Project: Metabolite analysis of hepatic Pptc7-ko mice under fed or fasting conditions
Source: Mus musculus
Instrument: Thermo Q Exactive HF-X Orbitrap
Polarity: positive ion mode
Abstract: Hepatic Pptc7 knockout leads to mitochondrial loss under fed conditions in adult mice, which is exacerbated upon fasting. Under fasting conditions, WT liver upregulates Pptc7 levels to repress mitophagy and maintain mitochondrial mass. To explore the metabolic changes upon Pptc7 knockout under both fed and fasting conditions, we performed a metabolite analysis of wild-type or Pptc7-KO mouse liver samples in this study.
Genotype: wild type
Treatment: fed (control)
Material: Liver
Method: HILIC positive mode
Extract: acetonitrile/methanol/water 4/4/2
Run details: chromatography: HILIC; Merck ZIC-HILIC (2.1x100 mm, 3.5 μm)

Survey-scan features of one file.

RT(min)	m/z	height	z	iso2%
6.97	186.9950	1.7e6	-	-
6.97	332.0958	1.3e6	1	-
6.97	196.1805	1.2e6	-	-
6.97	178.0720	6.3e5	-	-
6.97	216.1955	3.6e5	-	-
6.97	187.0532	3.2e5	-	-
6.98	102.1280	2.5e6	1	-
6.98	148.0424	1.1e6	-	-
6.98	518.3164	7.7e5	-	-
6.98	138.0427	4.7e5	-	-
6.98	139.1227	4.6e5	-	-
6.98	836.5451	3.6e5	-	-
6.98	289.2925	3.5e5	-	-
6.98	482.3234	3.3e5	-	-
6.98	559.1504	3.1e5	-	-
6.98	234.2060	3.1e5	-	-
6.99	262.2372	2.2e6	1	-
6.99	115.1231	1.5e6	-	-
6.99	931.5262	3.9e5	1	-
6.99	94.0454	3.3e5	-	-
7.00	246.2423	3.2e6	1	-
7.00	104.1072	2.6e6	-	-
7.00	125.1073	1.8e6	-	-
7.00	256.2993	1.7e6	-	-
7.00	221.1316	1.1e6	-	-
7.00	286.3098	9.2e5	-	-
7.00	174.1486	8.3e5	-	-
7.00	829.0516	3.3e5	-	-
7.00	625.5178	1.5e6	1	-
7.00	563.2642	8.0e5	1	-
7.00	884.5442	7.5e5	1	-
7.00	476.3004	5.8e5	-	-
7.00	111.5193	5.7e5	-	-
7.00	267.1156	5.3e5	-	-
7.00	842.5628	4.3e5	-	-
7.00	192.1380	4.1e5	-	-
7.00	871.5416	4.1e5	-	-
7.00	651.5339	4.0e5	-	-
7.00	74.0606	3.9e5	-	-
7.01	887.5621	2.3e6	1	28
7.01	909.5439	1.9e6	1	40
7.01	818.6027	7.2e5	-	-
7.01	878.5685	6.3e5	-	-
7.01	853.5558	5.8e5	-	-
7.01	218.9429	4.9e5	-	-
7.01	831.0670	4.2e5	-	-
7.02	904.5878	2.3e6	1	-
7.02	821.5840	1.9e6	1	-
7.02	872.5564	9.0e5	1	-
7.02	848.5528	7.7e5	1	-
7.02	738.4482	6.5e5	2	-
7.02	827.5371	4.6e5	-	-
7.02	806.0595	4.6e5	-	-
7.02	902.5727	4.5e5	-	-
7.02	257.3027	4.0e5	-	-
7.04	862.6297	1.9e6	1	23
7.04	818.5664	1.6e6	1	-
7.04	839.6309	9.2e5	-	-
7.04	824.6156	8.5e5	-	-
7.04	240.1014	7.5e5	-	-
7.04	363.3000	6.5e5	-	-
7.04	870.5408	6.3e5	-	-
7.04	849.6161	4.4e5	-	-
7.04	332.2789	3.7e5	-	-
7.04	472.2661	3.2e5	-	-
7.04	820.5220	2.4e6	-	-
7.04	792.5879	9.3e5	-	-
7.04	795.6080	8.4e5	-	-
7.04	716.4349	5.9e5	2	-
7.04	860.5405	5.3e5	-	-
7.05	803.5398	1.6e6	-	-
7.05	817.5535	4.2e5	-	-
7.05	101.1076	3.8e5	-	-
7.06	838.6294	2.1e6	-	-
7.06	860.6153	1.9e6	1	-
7.06	790.5727	9.2e5	1	-
7.06	848.6135	6.8e5	-	-
7.06	840.6416	5.0e5	-	-
7.06	752.5214	3.3e5	-	-
7.07	820.5826	3.0e6	-	-
7.07	796.5809	3.0e6	1	-
7.07	599.5028	2.2e6	1	-
7.07	792.5519	1.8e6	-	-
7.07	793.5569	1.4e6	-	-
7.07	852.5482	1.3e6	-	-
7.07	766.5723	7.2e5	-	-
7.07	859.5343	6.9e5	-	-
7.07	805.0566	6.4e5	-	-
7.07	793.5914	6.3e5	-	-
7.07	769.5908	6.2e5	-	-
7.07	820.6196	4.8e5	-	-
7.08	794.5662	1.8e6	-	-
7.08	826.5334	1.0e6	-	-
7.10	794.6032	1.7e6	-	-
7.10	360.0749	3.8e5	-	-
7.11	802.5348	3.2e6	-	-
7.11	768.5518	1.6e6	1	-
7.11	798.5981	1.3e6	-	-
7.11	767.5758	3.9e5	-	-
7.12	768.5884	1.8e6	-	-
